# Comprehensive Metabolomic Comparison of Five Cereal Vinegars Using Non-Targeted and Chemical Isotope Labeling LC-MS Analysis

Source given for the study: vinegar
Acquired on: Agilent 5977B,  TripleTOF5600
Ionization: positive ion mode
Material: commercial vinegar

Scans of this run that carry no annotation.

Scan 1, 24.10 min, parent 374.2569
# large, > 20 %
251.9765; 253.9657; 268.0061; 269.0018; 270.0012; 358.0647
# small, ≤ 20 %
73.0490; 74.0520; 75.0461; 95.0904; 115.0397; 137.1292; 180.9647; 225.9356; 250.9956; 252.9501; 266.9941; 268.0271; 269.9911; 284.0540; 310.2357

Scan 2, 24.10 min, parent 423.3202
# large, > 20 %
363.3086; 379.2507; 423.3207
# small, ≤ 20 %
93.0700; 134.0546; 217.0579; 239.0394; 257.0539; 257.1852; 261.0448; 333.2009; 333.2159; 335.2316; 351.2184; 363.2774; 364.1319; 382.1543

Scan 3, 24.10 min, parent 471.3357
# large, > 20 %
309.2733; 407.2376; 411.2488; 411.2664
# small, ≤ 20 %
70.0670

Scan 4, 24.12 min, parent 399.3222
# large, > 20 %
175.0123; 200.1089; 255.1946; 256.1691; 381.2953; 381.3159; 399.3232
# small, ≤ 20 %
129.0636; 188.1075; 208.1351; 254.1737; 353.1981; 364.2772

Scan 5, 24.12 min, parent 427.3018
# large, > 20 %
355.2401; 427.2968
# small, ≤ 20 %
56.9675; 279.2460; 337.2409; 355.2561; 367.1379; 381.2112

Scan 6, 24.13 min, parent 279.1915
# large, > 20 %
149.0229
# small, ≤ 20 %
65.0404; 93.0341; 121.0277; 201.0455

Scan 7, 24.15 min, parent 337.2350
# large, > 20 %
337.2329
# small, ≤ 20 %
98.9722; 182.9111; 217.1630; 319.2198

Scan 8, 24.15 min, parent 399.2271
# large, > 20 %
110.0670; 129.0532; 175.0194; 200.0997; 256.1606; 256.1794; 284.1622; 399.2285
# small, ≤ 20 %
95.0835; 109.0632; 172.0926; 188.1166

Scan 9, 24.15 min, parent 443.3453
# large, > 20 %
365.3218; 371.2112; 397.2239
# small, ≤ 20 %
237.1053; 335.1812; 348.3033

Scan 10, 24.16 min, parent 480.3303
# large, > 20 %
120.0770; 166.0874; 212.1325; 339.1992; 398.2920; 409.1921
# small, ≤ 20 %
145.1017

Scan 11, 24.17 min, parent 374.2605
# large, > 20 %
73.0499; 98.9870; 115.0450; 190.9997; 251.9820; 253.9551; 253.9721; 270.0030; 358.0672
# small, ≤ 20 %
87.0501; 135.0910; 252.9805; 268.0013; 268.9926

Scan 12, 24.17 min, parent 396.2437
# large, > 20 %
336.2236; 396.2413
# small, ≤ 20 %
153.0671; 156.8874; 257.9088; 335.2170

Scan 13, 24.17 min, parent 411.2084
# large, > 20 %
263.0884; 333.1716; 351.1934; 411.2081
# small, ≤ 20 %
195.0701; 270.9358; 281.0969; 351.1722; 393.2302

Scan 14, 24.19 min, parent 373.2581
# large, > 20 %
73.0476; 248.9785; 249.9830; 252.9564; 268.9983; 277.2040; 357.0649
# small, ≤ 20 %
75.0464; 93.0703; 133.0093; 178.9557; 206.9925; 224.9369; 250.9685; 250.9913; 252.9732; 256.1723; 266.9953; 267.0091; 267.9955; 270.9752; 282.0465; 283.0428

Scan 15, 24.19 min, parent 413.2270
# large, > 20 %
170.9984; 301.1404; 335.1941; 413.2296
# small, ≤ 20 %
189.0115; 195.0731

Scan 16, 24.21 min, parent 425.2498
# large, > 20 %
335.2180; 337.2235; 407.2433; 425.2510
# small, ≤ 20 %
195.0932; 195.1032; 337.2430; 353.2369

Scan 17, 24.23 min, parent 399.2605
# large, > 20 %
256.1700; 363.2949; 399.2635
# small, ≤ 20 %
85.0700; 110.0604; 175.0125; 175.0206; 188.1025; 255.1884; 339.2135; 381.2210; 381.3092; 381.3354

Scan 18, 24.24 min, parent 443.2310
# large, > 20 %
165.0555; 181.0996; 237.1129; 335.1914; 349.1969; 371.1986; 371.2165; 397.2178; 443.2309
# small, ≤ 20 %
98.9716; 195.0692; 209.0821; 265.1539; 317.1721; 353.1865; 367.2249; 371.2478; 397.2466; 425.1534

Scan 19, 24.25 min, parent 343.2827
# large, > 20 %
240.2329; 289.2486
# small, ≤ 20 %
57.0745; 69.0686; 77.0366; 79.0542; 93.0701; 95.0864; 101.0214; 107.0894; 109.0697; 271.2426

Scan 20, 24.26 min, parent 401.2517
# large, > 20 %
169.1305; 277.2195; 295.2256
# small, ≤ 20 %
71.0811; 79.0567

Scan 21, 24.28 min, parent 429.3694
# large, > 20 %
351.1596; 369.1691; 429.3741
# small, ≤ 20 %
184.0188; 253.0421; 333.1425; 349.1558; 411.3511

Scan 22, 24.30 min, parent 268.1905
# large, > 20 %
110.0964; 152.1383; 166.1221; 222.1701; 222.1879; 268.1876
# small, ≤ 20 %
112.0741; 154.1199; 180.1398

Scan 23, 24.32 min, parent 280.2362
# large, > 20 %
149.0236; 150.0264
# small, ≤ 20 %
57.0717; 65.0412; 93.0357; 94.0419; 121.0292; 122.0321; 164.8957; 201.0441; 202.0475

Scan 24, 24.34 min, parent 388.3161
# large, > 20 %
73.0485; 250.9648; 266.9984; 355.0686; 371.0988
# small, ≤ 20 %
101.0612; 129.0545; 207.0342; 222.9390; 248.9887; 265.0172; 268.9754; 281.0472; 281.0616; 285.0043

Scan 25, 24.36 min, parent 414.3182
# large, > 20 %
118.0809; 301.1375; 302.1449
# small, ≤ 20 %
72.0870; 88.0836

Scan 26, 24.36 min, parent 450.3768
# large, > 20 %
279.2298; 365.2614; 369.2885; 387.3045
# small, ≤ 20 %
121.0654; 369.3083

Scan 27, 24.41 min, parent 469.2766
# large, > 20 %
469.2711
# small, ≤ 20 %
67.0584; 297.2607

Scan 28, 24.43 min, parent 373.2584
# large, > 20 %
73.0482; 224.9384; 250.9888; 252.9658; 267.0125; 268.9962; 283.0505; 357.0638
# small, ≤ 20 %
74.0457; 75.0431; 91.0524; 109.0675; 133.0117; 135.0015; 151.0449; 207.0138; 249.9949; 250.9721; 267.9912; 268.0051; 270.9705; 281.0364; 282.0571; 283.0249; 287.0145; 291.2331; 319.2223

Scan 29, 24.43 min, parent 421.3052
# large, > 20 %
130.0849; 339.2018; 421.3108
# small, ≤ 20 %
69.0750; 79.0584; 135.0794; 151.0744; 163.0739; 175.1099; 275.2021; 292.2148; 339.1889; 346.2794; 346.3057; 375.3191

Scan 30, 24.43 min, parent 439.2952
# large, > 20 %
344.2572
# small, ≤ 20 %
123.1088; 129.0684; 175.1086; 207.1366; 302.2091

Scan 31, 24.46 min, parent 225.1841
# large, > 20 %
164.9659; 192.9962; 209.0301
# small, ≤ 20 %
57.0682; 73.0511; 99.0446; 101.9540; 116.9999; 166.9808; 167.0802; 191.0265; 192.0065; 207.0383

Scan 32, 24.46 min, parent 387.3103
# large, > 20 %
81.0732; 279.2238; 387.3063
# small, ≤ 20 %
67.0562; 95.0866; 107.0871; 215.1121

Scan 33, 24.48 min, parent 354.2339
# large, > 20 %
101.0610; 172.9851; 267.1162

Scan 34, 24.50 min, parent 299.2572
# large, > 20 %
67.0591; 73.0463; 95.0838; 250.9888; 267.0042; 267.0194; 283.0493
# small, ≤ 20 %
71.0501; 81.0758; 191.0017; 192.9943; 250.9742; 283.0239

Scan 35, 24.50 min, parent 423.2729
# large, > 20 %
423.2731
# small, ≤ 20 %
98.9762; 351.2013

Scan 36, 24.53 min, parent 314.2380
# large, > 20 %
84.9589; 91.0592; 248.9830; 265.0189; 281.0493
# small, ≤ 20 %
51.9409; 55.0516; 79.0575; 92.0551; 156.8953; 205.0201

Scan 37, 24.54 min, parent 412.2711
# large, > 20 %
81.0668; 394.2636

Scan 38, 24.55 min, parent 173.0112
# large, > 20 %
55.9384; 56.9451; 60.9998; 71.0595; 76.0238; 90.9041; 103.0344; 144.0759
# small, ≤ 20 %
62.9827; 70.0502; 76.0202; 88.0163; 90.9804; 131.9275; 158.0641

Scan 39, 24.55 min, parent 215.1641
# large, > 20 %
84.9598; 96.9295; 180.0597; 187.1177
# small, ≤ 20 %
69.0363; 77.0412; 81.0719; 97.9723; 119.0743; 129.9992; 130.0112; 133.0996; 158.0961

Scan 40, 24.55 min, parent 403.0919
# large, > 20 %
295.0908; 313.0958; 385.0906; 403.0906
# small, ≤ 20 %
65.0422; 69.0703; 140.9180; 151.0467; 295.0750

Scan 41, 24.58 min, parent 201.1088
# large, > 20 %
56.9443; 97.9688; 112.9589; 113.9687; 141.9592
# small, ≤ 20 %
55.9344; 79.0566; 91.0518; 100.9355; 100.9632; 105.0740; 140.9600

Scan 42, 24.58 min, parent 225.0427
# large, > 20 %
192.9986; 209.0266
# small, ≤ 20 %
65.0428; 70.9591; 77.0416; 105.0366; 134.9557; 151.0268; 166.9862; 192.0044

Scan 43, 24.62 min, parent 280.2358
# large, > 20 %
149.0229; 150.0266
# small, ≤ 20 %
57.0731; 65.0417; 94.0426; 121.0273; 122.0357; 172.0352; 201.0466; 202.0357; 202.0495

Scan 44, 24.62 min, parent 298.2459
# large, > 20 %
206.0150; 249.9872; 266.0115; 266.0230; 282.0464
# small, ≤ 20 %
81.0739; 105.0327; 146.1047; 191.9945; 192.0035; 202.9947; 208.0159; 248.9938; 262.2098

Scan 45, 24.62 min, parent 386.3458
# large, > 20 %
351.3034; 368.3378
# small, ≤ 20 %
70.0750; 72.0832; 73.0849; 369.3159

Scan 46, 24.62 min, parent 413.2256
# large, > 20 %
301.1426; 335.1848; 335.2089; 353.1867
# small, ≤ 20 %
335.1627; 353.2110

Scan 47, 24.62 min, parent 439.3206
# large, > 20 %
275.1984; 421.3081
# small, ≤ 20 %
72.0888; 163.0738

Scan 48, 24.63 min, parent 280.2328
# large, > 20 %
149.0211; 150.0254
# small, ≤ 20 %
58.0732; 65.0373; 66.0408; 93.0314; 121.0306; 173.0493; 174.0511; 202.0467

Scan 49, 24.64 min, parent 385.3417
# large, > 20 %
350.2886; 350.3108; 367.3191; 367.3360; 385.3452
# small, ≤ 20 %
72.0820; 95.0839; 121.0989; 368.2943

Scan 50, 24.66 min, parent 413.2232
# large, > 20 %
301.1415; 335.1902
# small, ≤ 20 %
209.0902; 213.0740; 301.1545; 353.1974; 413.2221

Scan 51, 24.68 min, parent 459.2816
# large, > 20 %
335.1942; 413.2279; 459.2774
# small, ≤ 20 %
167.0310; 211.0611; 237.0718; 335.1792; 353.1950; 413.2097; 423.3293; 441.3574
